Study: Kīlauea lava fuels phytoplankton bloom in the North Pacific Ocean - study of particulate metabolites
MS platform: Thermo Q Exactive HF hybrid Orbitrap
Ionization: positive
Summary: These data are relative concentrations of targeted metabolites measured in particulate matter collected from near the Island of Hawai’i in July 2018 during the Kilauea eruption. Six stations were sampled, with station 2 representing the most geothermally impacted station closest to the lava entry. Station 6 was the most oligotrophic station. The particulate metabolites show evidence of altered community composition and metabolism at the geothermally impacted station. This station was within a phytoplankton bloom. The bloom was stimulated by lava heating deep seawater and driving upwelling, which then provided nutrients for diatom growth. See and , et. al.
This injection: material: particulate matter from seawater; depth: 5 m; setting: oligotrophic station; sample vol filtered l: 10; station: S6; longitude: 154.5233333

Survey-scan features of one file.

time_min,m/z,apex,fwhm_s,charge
0.56,214.1154,3.4e4,2,-
0.56,127.0391,3.4e4,2,-
0.56,171.1012,3.3e4,2,-
0.57,148.0185,5.7e5,2,-
0.57,102.0917,5.0e5,4,-
0.57,94.0656,4.5e5,4,-
0.57,102.0134,3.4e5,3,-
0.57,114.0916,3.2e5,4,-
0.57,176.0134,2.8e5,3,-
0.57,122.0602,2.5e5,3,-
0.57,136.0216,2.3e5,3,-
0.57,127.0755,1.9e5,3,-
0.57,125.0962,1.9e5,3,-
0.57,139.1117,1.4e5,3,-
0.57,122.0369,1.1e5,3,-
0.57,127.1118,1.0e5,3,-
0.57,116.0708,9.5e4,3,-
0.57,153.0909,6.7e4,2,-
0.57,135.0440,6.5e4,3,-
0.57,171.1379,5.8e4,2,-
0.57,97.0080,5.6e4,3,-
0.57,96.0448,4.5e4,2,-
0.57,223.0965,3.6e4,4,-
0.57,95.0189,3.5e5,2,-
0.57,100.1125,2.2e5,3,-
0.57,113.0964,1.8e5,3,-
0.58,323.0913,8.0e5,1,-
0.58,161.0142,7.5e5,2,-
0.59,104.0495,8.6e5,2,-
0.59,103.5512,8.4e5,2,-
0.59,299.4743,7.4e5,2,-
0.59,208.0394,7.1e5,1,-
0.59,188.9866,6.1e5,1,-
0.59,185.0235,5.2e5,1,-
0.59,140.5337,7.8e5,2,-
0.59,346.9183,7.7e5,2,-
0.59,279.9597,7.3e5,2,-
0.60,327.9442,8.5e5,2,-
0.60,265.9667,8.1e5,4,-
0.60,104.9082,7.9e5,2,-
0.60,359.4426,7.5e5,2,-
0.60,292.6368,6.9e5,1,-
0.60,292.6246,8.5e5,2,-
0.60,304.4675,8.3e5,2,-
0.60,452.8746,7.7e5,2,-
0.60,287.9662,6.9e5,2,-
0.60,327.6118,6.7e5,2,-
0.60,413.2397,6.2e5,2,-
0.60,195.5405,6.1e5,2,-
0.60,372.4258,6.1e5,3,-
0.61,176.0272,8.4e5,3,-
0.61,300.4411,8.3e5,2,-
0.61,98.5506,8.2e5,3,-
0.61,302.4392,8.0e5,2,-
0.61,412.5624,7.7e5,2,3
0.61,310.4411,7.5e5,2,-
0.61,371.4262,6.9e5,2,-
0.61,315.9753,6.6e5,2,-
0.61,260.9878,6.2e5,2,-
0.61,217.5196,5.7e5,2,-
0.61,426.8942,8.6e5,2,-
0.61,321.9362,8.4e5,2,-
0.61,433.8842,8.3e5,2,-
0.61,139.4866,8.3e5,3,-
0.61,120.9757,8.2e5,2,-
0.61,173.4970,8.2e5,2,-
0.61,286.4436,8.1e5,3,-
0.61,135.4671,7.9e5,2,-
0.61,262.9657,7.9e5,3,-
0.61,148.4919,7.8e5,3,-
0.61,338.5957,7.7e5,1,-
0.61,171.5094,7.6e5,3,-
0.61,499.3519,7.5e5,2,-
0.61,202.4739,7.3e5,2,-
0.61,433.9329,6.8e5,3,-
0.61,383.1478,6.7e5,1,-
0.61,246.9704,6.6e5,1,-
0.61,285.4269,6.6e5,2,-
0.61,145.4888,6.3e5,4,-
0.61,263.9338,6.2e5,4,-
0.61,262.9973,6.2e5,2,-
0.61,153.0099,5.4e5,4,-
0.62,502.8716,8.3e5,2,2
0.62,164.4918,8.2e5,2,-
0.62,235.4805,8.2e5,2,-
0.62,454.3798,8.2e5,2,-
0.62,365.9090,6.7e5,2,-
0.62,243.5006,6.6e5,1,-
0.62,327.9762,6.2e5,4,-
0.62,253.9788,8.6e5,3,-
0.62,231.9925,7.9e5,2,-
0.63,488.8431,6.9e5,2,-
0.63,166.9163,8.1e5,1,-
0.64,147.0306,3.7e5,1,-
0.68,219.8911,8.4e5,2,-
0.68,482.6378,8.4e5,1,-
0.68,646.5273,8.1e5,1,-
0.68,602.5751,8.1e5,1,-
0.68,778.4479,7.9e5,1,-
0.68,183.0337,7.8e5,2,-
0.68,562.5892,7.7e5,1,-
0.68,356.7347,7.6e5,1,-
0.68,544.5894,7.5e5,2,-
0.68,178.8646,7.5e5,3,-
0.68,426.6759,7.4e5,2,-
0.68,190.8479,7.3e5,2,-
0.68,252.8006,7.3e5,2,-
0.68,640.5365,7.3e5,1,-
0.68,414.6931,7.2e5,1,-
0.68,368.7177,7.2e5,1,-
0.68,173.9159,7.1e5,2,-
0.68,624.5410,7.1e5,1,-
0.68,706.4829,7.0e5,1,-
0.68,522.6222,7.0e5,1,-
0.68,192.8451,6.8e5,2,-
0.68,486.6313,6.7e5,1,-
0.68,698.4949,6.7e5,1,-
0.68,600.5508,6.7e5,1,-
0.68,119.9877,6.5e5,8,-
0.68,250.8395,6.4e5,1,-
0.68,291.8300,6.3e5,1,-
0.68,233.8715,6.3e5,2,-
0.68,726.4801,6.3e5,1,-
0.68,716.4676,6.3e5,1,-
0.68,532.6073,5.9e5,1,-
0.68,658.5095,5.9e5,1,-
0.68,682.4983,5.5e5,1,-
0.68,598.5538,5.4e5,1,-
0.68,137.9981,5.4e5,2,-
0.68,99.9802,5.3e5,1,-
0.68,718.4647,5.2e5,1,-
0.68,364.7238,5.0e5,1,-
0.68,399.7064,4.8e5,1,-
0.68,758.4507,4.7e5,1,-
0.68,878.3608,4.5e5,1,-
0.68,720.4619,4.3e5,1,-
0.68,662.5037,4.2e5,1,-
0.68,175.9130,4.1e5,1,-
0.68,279.8468,3.9e5,1,-
0.68,171.0432,3.9e5,6,-
0.68,728.4773,3.9e5,1,-
0.68,738.4585,3.7e5,1,-
0.68,654.5293,3.7e5,1,-
0.68,328.7489,3.5e5,1,-
0.69,444.6733,8.4e5,2,-
0.69,472.6518,8.4e5,1,-
0.69,712.5178,8.3e5,2,-
0.69,588.5688,8.3e5,1,-
0.69,366.7209,7.8e5,2,-
0.69,540.5953,7.7e5,1,-
0.69,650.5652,7.0e5,2,-
0.69,798.4154,6.9e5,1,-
0.69,231.8744,6.8e5,3,-
0.69,828.4348,6.7e5,2,-
0.69,612.5600,6.5e5,2,-
0.69,720.4894,6.5e5,1,-
0.69,320.7701,6.3e5,2,-
0.69,238.8203,6.2e5,1,-
0.69,800.4123,5.8e5,1,-
0.69,796.4174,5.7e5,1,-
0.69,680.5016,5.6e5,1,-
0.69,300.7703,5.6e5,2,-
0.69,830.4317,5.5e5,1,-
0.69,554.6018,5.4e5,1,-
0.69,474.6474,5.2e5,1,-
0.69,826.4378,5.1e5,1,-
0.69,396.7361,5.1e5,2,-
0.69,398.7331,5.1e5,1,-
0.69,670.5188,4.9e5,1,-
0.69,308.7582,4.6e5,1,-
0.69,202.8560,4.6e5,2,-
0.69,289.8330,4.3e5,1,-
0.69,185.0233,4.1e5,8,-
0.69,510.6206,3.8e5,2,-
0.69,154.8802,3.7e5,2,-
0.70,710.5208,8.5e5,2,-
0.70,620.5919,8.3e5,2,-
0.70,200.8768,8.3e5,4,-
0.70,792.4703,8.3e5,2,-
0.70,241.9994,8.0e5,3,-
0.70,376.7496,7.7e5,3,-
0.70,318.7915,7.6e5,4,-
0.70,112.8959,7.2e5,2,-
0.70,532.6509,7.1e5,2,-
0.70,514.6580,7.0e5,2,-
0.70,306.8077,6.9e5,3,-
0.70,660.5941,6.7e5,2,-
0.70,678.5507,6.7e5,2,-
0.70,562.6338,6.6e5,2,-
0.70,664.5883,6.4e5,2,-
0.70,540.6395,6.4e5,2,-
0.70,504.6750,6.3e5,2,-
0.70,202.8738,6.1e5,4,-
0.70,436.7052,5.8e5,3,-
0.70,552.6208,5.6e5,3,-
0.70,736.5089,5.6e5,2,-
0.70,656.5566,5.4e5,1,-
0.70,730.5179,5.4e5,2,-
0.70,612.6042,5.1e5,2,-
0.70,492.6649,5.0e5,3,-
